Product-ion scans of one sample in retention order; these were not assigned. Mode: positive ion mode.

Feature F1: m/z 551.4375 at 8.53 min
115.1117; 26
173.1532; 45
214.1550; 17
231.1951; 32
243.1760; 18
269.7183; 21
539.9133; 63
540.4146; 67
540.9166; 40
542.3906; 43
542.8910; 36
548.4276; 61
548.9286; 100
549.4269; 40

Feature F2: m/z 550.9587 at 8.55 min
115.1108; 19
173.1525; 62
269.7202; 21
272.1986; 15
327.7578; 15
539.9132; 69
540.4149; 63
540.9160; 24
542.3873; 37
542.8924; 37
543.3933; 14
548.4260; 100
548.9279; 76
549.4291; 47

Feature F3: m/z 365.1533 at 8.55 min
197.8712; 100
243.0986; 95

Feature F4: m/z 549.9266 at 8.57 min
117.0894; 21
173.1531; 32
175.1309; 15
214.1580; 16
298.7430; 14
299.2406; 23
301.2189; 21
539.9103; 100
540.4163; 73
540.9156; 31
542.3932; 53
542.8964; 29
543.4008; 18
547.4178; 21

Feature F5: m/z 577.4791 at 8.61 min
115.1118; 28
117.0946; 27
175.1320; 26
195.1458; 18
231.1962; 22
233.1731; 20
269.7128; 36
310.7307; 21
335.0882; 19
568.9361; 100
569.4370; 63
569.9490; 25
571.4081; 63
571.9169; 64

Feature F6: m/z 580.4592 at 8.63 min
117.0927; 15
214.1563; 16
231.1957; 16
269.7188; 15
291.2120; 14
298.7415; 21
568.9352; 57
569.4344; 51
569.9368; 18
571.4117; 61
577.4470; 98
577.9478; 100
578.4512; 74
578.9515; 22

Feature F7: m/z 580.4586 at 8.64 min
115.1126; 22
173.1532; 36
231.1941; 13
269.7202; 19
270.2202; 11
568.9337; 55
569.4342; 53
569.9373; 16
571.4120; 32
571.9106; 19
577.4479; 84
577.9503; 100
578.4502; 47
578.9559; 15

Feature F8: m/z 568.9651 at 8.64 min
115.1108; 38
117.0902; 20
173.1522; 100
174.1533; 20
214.1549; 25
231.1939; 44
269.7190; 32
270.2167; 21
272.1929; 21
289.2352; 33
291.2105; 20
298.7403; 32
327.7579; 21
357.2798; 21

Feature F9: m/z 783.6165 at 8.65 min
115.1115; 14
133.0967; 8
141.0921; 8
173.1521; 13
231.1954; 10
234.9004; 8
385.7939; 7
429.2775; 10
449.3197; 7
780.5908; 67
780.6611; 8
781.0944; 100
781.5956; 61
782.0877; 16

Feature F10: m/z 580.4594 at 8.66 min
115.1117; 19
117.0910; 14
173.1534; 50
231.1943; 12
298.7388; 14
568.9348; 46
569.4349; 48
569.9390; 27
571.4109; 29
571.9152; 18
577.4473; 97
577.9499; 100
578.4510; 53
578.9515; 13

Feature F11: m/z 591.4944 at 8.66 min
115.1109; 73
173.1564; 93
249.1622; 95
289.0944; 98
310.2121; 70
365.1381; 65
486.8423; 60
582.9573; 90
583.4606; 95
583.6005; 65
583.9670; 75
587.9040; 78
588.4073; 73
588.9262; 100

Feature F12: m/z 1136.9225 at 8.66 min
173.1542; 100
231.1914; 40
233.1773; 53
289.2296; 44
365.1361; 42
776.7421; 47
813.9700; 44
865.8321; 51
1132.3408; 47

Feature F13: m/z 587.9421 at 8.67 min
115.0746; 45
115.1087; 70
117.0881; 64
174.1598; 64
232.1935; 51
365.1342; 60
579.4075; 100
582.9489; 85
583.4411; 64
583.9020; 83
584.4555; 87
584.9103; 60
584.9509; 58
585.0999; 47

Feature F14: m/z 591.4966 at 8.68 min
115.1112; 23
117.0881; 22
173.1535; 50
383.3145; 21
568.9313; 28
569.4317; 38
580.3918; 30
582.9504; 100
583.4485; 65
583.9576; 27
587.9115; 55
588.4164; 45
588.9204; 43
589.4127; 26

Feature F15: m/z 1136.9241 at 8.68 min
115.1109; 56
173.1543; 100
175.1266; 62
228.9872; 62
232.1965; 59
250.9089; 56
405.3142; 59
469.7678; 56
543.2855; 56
582.4002; 59
583.9078; 62
695.6251; 65
882.3843; 68
1135.3174; 74

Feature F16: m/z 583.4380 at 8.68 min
173.1530; 18
214.1560; 8
243.1754; 5
272.1964; 7
301.2157; 5
330.2393; 6
571.4130; 9
571.9102; 14
572.4140; 15
579.9250; 73
580.4269; 100
580.9290; 53
581.4307; 23
581.9319; 7

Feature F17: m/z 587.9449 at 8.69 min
173.1554; 43
231.1960; 55
280.6951; 38
318.2083; 27
336.8481; 26
437.8553; 26
483.3566; 30
568.9385; 42
579.7787; 32
579.9086; 38
582.9480; 58
583.4510; 31
586.1150; 27
586.4326; 100

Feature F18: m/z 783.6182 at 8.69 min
116.1177; 6
117.0915; 13
173.1531; 14
231.1954; 15
356.7804; 10
463.3648; 7
581.4026; 6
582.9105; 7
776.3210; 6
780.5927; 100
781.0981; 84
781.4979; 8
781.5952; 53
782.0924; 32

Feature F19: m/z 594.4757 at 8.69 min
115.1154; 11
173.1511; 26
231.1942; 15
232.1965; 12
306.8978; 15
357.9305; 10
437.8429; 10
582.9537; 25
583.4411; 33
584.4600; 12
591.4611; 96
591.9669; 100
592.4650; 35
592.9752; 29

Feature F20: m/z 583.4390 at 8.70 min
115.1108; 6
173.1533; 12
214.1557; 7
231.1938; 6
243.1777; 9
272.1977; 6
301.2170; 6
571.4133; 13
571.9120; 14
572.4139; 10
579.9240; 68
580.4271; 100
580.9288; 55
581.4280; 22

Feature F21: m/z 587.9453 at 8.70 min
173.1546; 34
177.1160; 21
233.1758; 24
251.1671; 22
280.1766; 23
503.2949; 28
568.9355; 28
579.3935; 46
579.9051; 44
582.9498; 100
583.4487; 51
584.4072; 37
584.9163; 27
586.1016; 29

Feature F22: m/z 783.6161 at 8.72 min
115.1103; 17
117.0906; 17
173.1524; 23
174.1540; 13
231.1928; 7
233.1742; 8
269.7224; 5
365.1363; 5
582.4016; 9
775.0723; 6
780.5909; 75
781.0951; 100
781.5962; 53
782.0975; 15

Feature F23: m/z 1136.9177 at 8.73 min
116.1169; 65
117.0908; 59
159.1365; 91
175.1327; 71
231.1932; 100
288.9152; 59
348.8338; 59
515.8549; 56
558.8547; 62
574.6105; 62
711.2489; 74
713.5573; 56
1090.9830; 62
1134.8403; 91

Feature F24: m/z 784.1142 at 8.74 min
115.1111; 11
173.1544; 16
231.1965; 9
233.1701; 6
269.7169; 7
601.4209; 5
737.5090; 6
773.5924; 7
775.0519; 8
780.5928; 48
781.0925; 100
781.5981; 72
782.0978; 28
782.5942; 15

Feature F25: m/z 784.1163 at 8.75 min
115.1116; 14
117.0913; 8
173.1520; 10
174.1589; 4
231.1940; 6
269.7224; 6
422.3485; 4
772.0840; 5
773.0703; 6
780.5940; 60
781.0958; 100
781.5977; 78
782.0995; 26
782.5967; 15

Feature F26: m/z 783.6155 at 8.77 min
115.1106; 5
117.0907; 8
173.1536; 8
233.1755; 9
780.5931; 86
781.0955; 100
781.5974; 45
782.0986; 15

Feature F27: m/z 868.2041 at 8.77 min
115.1124; 55
117.0904; 100
118.0971; 48
173.1531; 86
214.9576; 57
233.1729; 59
347.2928; 82
612.4637; 50
617.4927; 57
860.2366; 57
863.6424; 61
863.9142; 55
865.5804; 68
865.6427; 57

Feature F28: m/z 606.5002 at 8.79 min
115.1109; 36
117.0903; 33
163.1543; 32
173.1537; 47
233.1822; 32
241.2073; 39
269.7160; 50
420.7119; 35
568.9391; 72
597.9534; 89
598.0447; 39
598.4572; 100
598.9567; 51
600.9314; 56

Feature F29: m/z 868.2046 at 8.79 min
109.0994; 43
115.1105; 60
115.1322; 52
117.0931; 60
145.9629; 37
173.1562; 100
207.8725; 37
289.2395; 58
351.7325; 38
486.8511; 48
487.3337; 38
583.9223; 43
780.9702; 38
845.5529; 42

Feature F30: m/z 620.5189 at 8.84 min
173.1525; 78
201.1008; 38
213.1369; 38
241.1952; 38
328.2632; 40
521.0614; 40
611.9741; 62
612.4608; 41
616.7377; 40
616.9319; 100
617.4356; 44
617.4846; 79
617.7972; 75
618.4332; 51

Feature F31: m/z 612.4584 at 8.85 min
115.1123; 6
173.1538; 12
214.1553; 6
231.1910; 6
243.1751; 9
301.2171; 6
600.4359; 9
600.9367; 9
601.4352; 8
608.9473; 61
609.4490; 100
609.9507; 58
610.4507; 21
610.9526; 9

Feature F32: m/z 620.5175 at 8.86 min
117.0903; 41
173.1579; 51
219.0344; 26
338.7264; 39
349.2500; 33
597.9472; 29
599.4606; 32
611.9762; 100
612.9688; 34
616.9312; 38
617.4419; 64
617.8060; 44
617.9315; 71
618.4365; 54

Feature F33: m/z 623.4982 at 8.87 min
117.0902; 8
193.1457; 8
270.7227; 6
301.7441; 6
428.3023; 7
611.9609; 11
612.4755; 8
612.9763; 7
620.4108; 12
620.4851; 65
620.9207; 6
620.9871; 100
621.4880; 50
621.9891; 16

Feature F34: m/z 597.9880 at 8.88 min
115.1115; 34
117.0909; 34
173.1533; 100
175.1313; 28
214.1549; 28
231.1953; 66
233.1738; 29
241.2020; 25
269.7199; 74
270.2212; 32
272.1983; 26
289.2386; 24
298.7410; 45
327.7581; 47

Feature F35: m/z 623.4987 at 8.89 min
115.1140; 5
173.1522; 10
231.1931; 7
611.9725; 5
612.9797; 5
617.4714; 5
617.8041; 6
619.9156; 10
620.4080; 5
620.4846; 100
620.9092; 5
620.9879; 62
621.4882; 48
621.9862; 10

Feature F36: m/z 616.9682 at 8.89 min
115.1116; 64
173.1530; 64
175.1335; 32
214.1539; 31
289.2296; 36
608.4200; 50
609.4384; 41
609.9294; 40
611.9723; 100
612.4680; 64
612.9119; 40
613.4323; 56
613.9379; 51
613.9833; 45

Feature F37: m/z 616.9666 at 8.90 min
102.8537; 35
117.0912; 41
173.1509; 54
231.1924; 51
362.8982; 35
405.3190; 41
608.4302; 38
608.9167; 74
609.4168; 41
611.9742; 100
612.4639; 38
613.4341; 34
613.9331; 54
614.4394; 35

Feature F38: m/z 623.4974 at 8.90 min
115.1108; 7
173.1522; 17
241.1984; 7
289.2402; 16
611.9670; 13
612.4757; 10
612.9757; 7
619.9152; 8
620.4202; 11
620.4849; 94
620.9850; 100
621.4101; 6
621.4865; 58
621.9863; 21

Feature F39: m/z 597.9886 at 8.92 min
115.1115; 41
117.0911; 47
173.1542; 100
175.1328; 23
214.1550; 23
231.1963; 59
233.1756; 38
243.1764; 27
269.7203; 54
270.2210; 25
289.2363; 19
299.2445; 25
327.7606; 25
356.7831; 23

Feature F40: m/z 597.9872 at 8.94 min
115.1121; 42
173.1536; 100
214.1548; 35
231.1958; 45
233.1754; 37
241.2029; 19
243.1780; 18
269.7199; 44
270.2205; 22
272.1970; 18
298.7410; 35
299.2417; 46
327.7605; 27
405.3227; 19

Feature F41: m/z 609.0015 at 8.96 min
115.1114; 9
117.0918; 9
173.1532; 21
231.1939; 9
233.1736; 5
298.7410; 6
597.9557; 30
598.4584; 21
598.9575; 10
600.4338; 16
600.9347; 6
606.4692; 99
606.9712; 100
607.4727; 42

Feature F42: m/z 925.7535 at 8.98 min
173.1545; 5
227.1948; 5
263.1254; 4
305.1834; 5
601.8044; 5
616.4067; 5
789.9989; 6
903.7978; 5
922.0117; 100
922.2947; 5
922.6817; 7
923.0120; 48
923.4883; 5
924.0165; 13

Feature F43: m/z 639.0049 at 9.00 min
173.1520; 20
243.1710; 23
269.7231; 12
570.9231; 12
626.9777; 35
627.4792; 32
627.9796; 19
628.4758; 13
629.4535; 17
629.9546; 12
635.4876; 86
635.9892; 100
636.4936; 88
636.9969; 44

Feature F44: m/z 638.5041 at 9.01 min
115.1104; 10
117.0938; 6
173.1516; 14
174.1572; 6
231.1955; 15
233.1737; 11
298.7378; 6
626.9772; 14
627.4684; 16
627.9803; 7
635.4901; 84
635.9922; 100
636.4941; 38
636.9894; 18

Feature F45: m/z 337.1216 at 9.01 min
107.9674; 100
119.0865; 54
250.9089; 46
251.9808; 54
335.2118; 51

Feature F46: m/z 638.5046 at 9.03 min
115.1111; 8
117.0914; 10
173.1546; 16
175.1304; 5
231.1938; 5
233.1747; 6
626.9744; 18
627.4799; 20
627.9753; 12
629.9608; 6
635.4889; 93
635.9924; 100
636.4923; 39
636.9947; 14

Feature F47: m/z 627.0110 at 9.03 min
115.1091; 29
117.0914; 40
173.1536; 100
175.1345; 38
231.1944; 59
233.1698; 29
269.7166; 26
270.2208; 28
291.2137; 45
298.7395; 71
299.2431; 30
624.7922; 30
625.1142; 27
625.4595; 27

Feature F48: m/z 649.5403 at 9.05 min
117.0877; 31
173.1563; 36
231.1950; 40
284.3445; 31
289.2298; 45
337.1067; 42
641.4854; 35
642.5331; 28
645.8635; 32
645.9520; 100
646.4550; 65
646.9658; 33
647.4432; 60
647.9755; 28

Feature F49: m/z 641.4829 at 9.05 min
173.1535; 10
243.1739; 4
629.4510; 6
629.9567; 6
630.4533; 4
637.9689; 68
638.4695; 100
638.9714; 48
639.4708; 17

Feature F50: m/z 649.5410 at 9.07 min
173.1528; 38
174.1591; 18
271.1286; 17
291.2207; 22
337.1070; 45
338.1056; 21
609.5795; 18
629.4553; 18
640.9949; 36
641.4868; 50
645.9495; 57
646.4546; 100
646.9589; 27
647.4504; 35

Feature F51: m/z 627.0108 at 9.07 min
115.1120; 49
117.0910; 24
173.1541; 100
175.1330; 15
231.1949; 43
233.1748; 31
269.7194; 33
272.1979; 22
289.2380; 16
291.2138; 17
298.7388; 27
299.2406; 26
327.7628; 18
347.2801; 17

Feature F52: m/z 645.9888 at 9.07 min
115.1120; 78
117.0890; 98
231.1975; 39
337.1049; 39
367.2437; 39
463.2926; 42
604.9692; 42
627.4800; 47
634.6053; 58
637.4377; 47
637.9498; 58
640.9948; 100
642.4659; 78
643.4713; 51

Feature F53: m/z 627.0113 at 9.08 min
115.1124; 36
117.0896; 16
173.1543; 100
174.1573; 14
231.1953; 31
233.1759; 24
243.1772; 16
269.7187; 46
289.2384; 14
298.7399; 41
299.2418; 17
301.2161; 15
327.7610; 28
356.7805; 15

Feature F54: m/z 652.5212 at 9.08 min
115.1116; 5
173.1532; 11
231.1945; 6
233.1773; 7
337.1045; 8
627.4809; 5
640.9893; 10
641.4910; 17
648.9309; 6
649.4307; 6
649.5031; 100
650.0087; 77
650.5091; 46
651.0101; 19

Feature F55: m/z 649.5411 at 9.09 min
115.1118; 21
117.0912; 31
173.1529; 40
231.1970; 40
233.1775; 22
337.1031; 35
629.4547; 19
637.4303; 18
640.9956; 38
641.4977; 34
645.9550; 100
646.4514; 74
646.9546; 65
647.4554; 35

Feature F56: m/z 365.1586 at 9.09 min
147.1181; 73
200.8639; 85
211.0347; 96
232.8756; 88
243.1016; 100

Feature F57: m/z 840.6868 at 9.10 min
227.2007; 100
228.2029; 17

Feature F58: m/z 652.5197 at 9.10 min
117.0891; 6
173.1532; 7
231.1939; 6
289.2376; 5
337.1028; 11
338.1091; 6
640.9924; 7
641.4932; 6
648.9286; 6
649.4349; 7
649.5051; 100
650.0064; 71
650.5068; 39
651.0123; 12

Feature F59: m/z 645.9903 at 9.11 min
115.1103; 33
117.0871; 30
231.1950; 29
233.1714; 30
251.1860; 35
479.8441; 33
589.6384; 27
626.9730; 30
637.4348; 45
640.9934; 55
641.9496; 46
642.4439; 100
642.9539; 53
643.5022; 32

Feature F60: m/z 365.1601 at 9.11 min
105.0324; 100
107.9646; 62
158.9632; 62

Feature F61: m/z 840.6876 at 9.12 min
117.0881; 12
227.2010; 100
228.2012; 15
465.3356; 4
640.4579; 6

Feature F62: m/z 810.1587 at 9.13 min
119.0865; 38
174.1703; 42
203.0746; 49
206.1447; 45
231.1978; 40
239.2351; 38
241.2011; 40
298.7400; 45
330.2325; 42
348.2845; 42
521.8462; 40
640.4534; 58
640.9394; 60
808.6190; 100

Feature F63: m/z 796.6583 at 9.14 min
117.0914; 4
227.2001; 100
228.2035; 21
233.1733; 5
795.1019; 4

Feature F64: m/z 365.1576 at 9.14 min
151.0947; 80
165.0819; 100
243.1105; 92
247.9889; 84
299.0393; 84

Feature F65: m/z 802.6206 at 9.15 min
115.1131; 21
123.0835; 19
175.1321; 32
197.1088; 24
206.1363; 25
227.2006; 31
228.2005; 100
250.1916; 19
301.2092; 21
359.2635; 19
602.3884; 20
603.4004; 19
798.6119; 54
798.8737; 21

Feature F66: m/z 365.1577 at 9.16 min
107.9644; 57
109.0662; 66
111.0539; 54
129.9867; 54
141.1135; 54
209.1530; 60
215.9499; 69
243.0946; 100
244.1093; 63
252.8781; 57

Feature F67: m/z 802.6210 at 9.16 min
115.1105; 36
130.0003; 31
173.1493; 56
233.1732; 56
265.8672; 31
299.2387; 35
343.2458; 32
357.2803; 32
365.1294; 47
483.8641; 31
601.3983; 64
640.9364; 31
798.6225; 68
799.6229; 100

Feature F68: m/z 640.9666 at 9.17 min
173.1525; 10
629.9567; 7
637.9677; 100
638.4693; 71
638.9716; 49

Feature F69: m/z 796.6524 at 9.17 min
118.0972; 6
173.1525; 5
178.8855; 6
227.2019; 100
228.2032; 19
231.2011; 6
289.2317; 5
295.1123; 6
315.2596; 5
342.3073; 5
359.2727; 7
422.3450; 6
509.3600; 5
794.6174; 6

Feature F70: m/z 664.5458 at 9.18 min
136.1116; 49
155.1095; 56
160.1113; 53
228.1985; 60
243.1722; 63
269.7227; 65
337.0950; 51
411.2683; 53
413.2665; 70
429.3030; 53
490.3716; 65
604.8176; 51
658.4888; 72
658.9843; 100

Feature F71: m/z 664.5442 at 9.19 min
115.1115; 43
117.0919; 36
145.1259; 28
173.1524; 85
233.1763; 42
297.0589; 28
540.9020; 31
568.3469; 30
655.9991; 100
656.5002; 89
656.8234; 31
656.9989; 57
659.4702; 31
661.4525; 30

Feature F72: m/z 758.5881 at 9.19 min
101.0590; 34
227.1972; 79
228.2033; 72
229.2104; 59
269.7129; 31
284.6967; 35
294.6924; 31
337.1135; 32
511.8848; 31
557.3654; 100
558.3726; 40
584.1293; 35
754.5894; 51
755.5929; 84

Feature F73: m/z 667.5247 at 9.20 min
115.1109; 8
117.0914; 8
173.1545; 18
195.1514; 6
231.1944; 10
369.7970; 7
563.3832; 6
655.9899; 14
656.4971; 6
657.0178; 6
661.1412; 6
664.5114; 82
665.0123; 100
665.5106; 44

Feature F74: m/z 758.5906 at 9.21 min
185.1375; 34
214.1539; 34
227.1989; 100
228.2036; 87
229.2039; 72
259.2055; 31
277.9241; 34
335.9148; 34
368.7767; 34
394.2991; 40
557.3630; 43
754.5961; 90
755.6014; 45
756.2667; 36

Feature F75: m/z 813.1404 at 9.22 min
115.1110; 11
117.0891; 7
173.1529; 27
175.1303; 6
175.1610; 5
231.1956; 9
233.1805; 7
617.4264; 6
801.0973; 7
809.6116; 79
810.1145; 100
810.6167; 67
811.1170; 42
811.6255; 18

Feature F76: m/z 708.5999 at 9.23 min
227.2002; 100
228.2031; 24
229.2077; 5
365.1369; 10
366.1352; 7

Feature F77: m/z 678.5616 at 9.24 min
107.9705; 21
173.1539; 35
298.7432; 23
337.1007; 47
338.1069; 35
345.9099; 21
365.1353; 100
507.8032; 23
512.7343; 21
663.4446; 30
674.9729; 47
675.4746; 54
675.9781; 67
676.4583; 24

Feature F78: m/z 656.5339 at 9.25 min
173.1532; 100
175.1322; 38
231.1962; 88
233.1746; 43
243.1756; 50
269.7178; 39
270.2236; 25
272.1967; 29
289.2402; 26
298.7402; 38
327.7579; 54
347.2759; 42
357.2777; 33
405.3203; 25

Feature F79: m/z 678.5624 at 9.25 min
115.1137; 24
116.1133; 18
173.1537; 49
282.8338; 20
337.1024; 59
338.1091; 22
365.1333; 100
366.1361; 26
394.7998; 21
663.4545; 23
670.5034; 29
674.9698; 49
675.4756; 77
675.9799; 58

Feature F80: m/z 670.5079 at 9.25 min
173.1521; 5
666.9877; 64
667.4896; 100
667.9899; 45
668.4910; 16
668.9987; 5

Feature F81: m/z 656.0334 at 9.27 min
115.1111; 35
117.0905; 19
173.1534; 100
214.1565; 20
231.1951; 86
233.1748; 31
269.7181; 50
270.2176; 19
289.2366; 46
291.2152; 17
298.7401; 22
301.2132; 18
328.2626; 19
356.7865; 17

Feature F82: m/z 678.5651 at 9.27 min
115.1120; 23
173.1535; 28
338.1036; 19
347.2726; 14
365.1359; 47
366.1379; 15
667.4492; 16
670.0204; 16
670.5180; 24
671.0031; 14
674.9796; 50
675.4771; 100
675.9790; 33
676.4809; 23

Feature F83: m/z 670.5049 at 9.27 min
173.1543; 5
666.9893; 67
667.4914; 100
667.9925; 34
668.4948; 21
668.9925; 5

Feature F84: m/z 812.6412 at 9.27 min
115.1106; 14
117.0904; 11
173.1540; 18
174.1564; 4
175.1313; 4
809.6146; 71
810.1182; 100
810.6190; 69
811.1149; 27

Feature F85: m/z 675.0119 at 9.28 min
115.1116; 42
117.0923; 42
197.9751; 22
337.1027; 48
365.1388; 38
666.9543; 28
667.5160; 24
669.7832; 26
670.0035; 35
670.5076; 41
670.9772; 31
671.4794; 100
671.9725; 40
672.4934; 50

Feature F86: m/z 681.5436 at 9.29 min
117.0886; 4
173.1536; 10
174.1518; 5
337.1043; 7
365.1355; 19
670.0176; 5
670.5175; 7
677.9559; 7
678.4601; 7
678.5267; 96
679.0280; 100
679.4750; 6
679.5299; 41
680.0283; 13

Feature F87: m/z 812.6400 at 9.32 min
115.1113; 6
117.0905; 10
173.1532; 14
231.1959; 7
801.1005; 4
809.6160; 75
810.1180; 100
810.6169; 65
811.1171; 23

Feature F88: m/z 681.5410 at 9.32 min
115.1108; 6
117.0907; 6
173.1533; 10
233.1708; 6
365.1371; 12
670.5074; 6
677.9532; 14
678.4511; 20
678.5270; 98
678.9443; 6
679.0280; 100
679.5314; 51
679.9678; 6
680.0284; 24

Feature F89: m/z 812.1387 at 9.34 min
115.1118; 5
117.0910; 5
173.1531; 11
175.1318; 4
809.6165; 100
810.1210; 94
810.6199; 53

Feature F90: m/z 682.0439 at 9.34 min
115.1126; 7
173.1563; 7
233.1791; 10
337.1048; 7
365.1387; 17
366.1346; 10
671.0219; 5
677.9460; 6
678.4541; 11
678.5278; 70
678.9598; 8
679.0266; 100
679.5316; 41
680.0309; 23

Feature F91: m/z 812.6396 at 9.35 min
115.1104; 7
173.1529; 10
175.1319; 4
231.1937; 4
801.6025; 4
809.6168; 100
810.1173; 91
810.6191; 63
811.1183; 32

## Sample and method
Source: Homo sapiens
Mass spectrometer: maXis
Preparation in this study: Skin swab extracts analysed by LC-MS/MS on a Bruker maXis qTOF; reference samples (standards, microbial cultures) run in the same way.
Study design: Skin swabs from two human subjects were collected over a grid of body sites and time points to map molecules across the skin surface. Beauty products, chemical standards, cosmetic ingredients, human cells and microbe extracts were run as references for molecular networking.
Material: skin swab
Dataset: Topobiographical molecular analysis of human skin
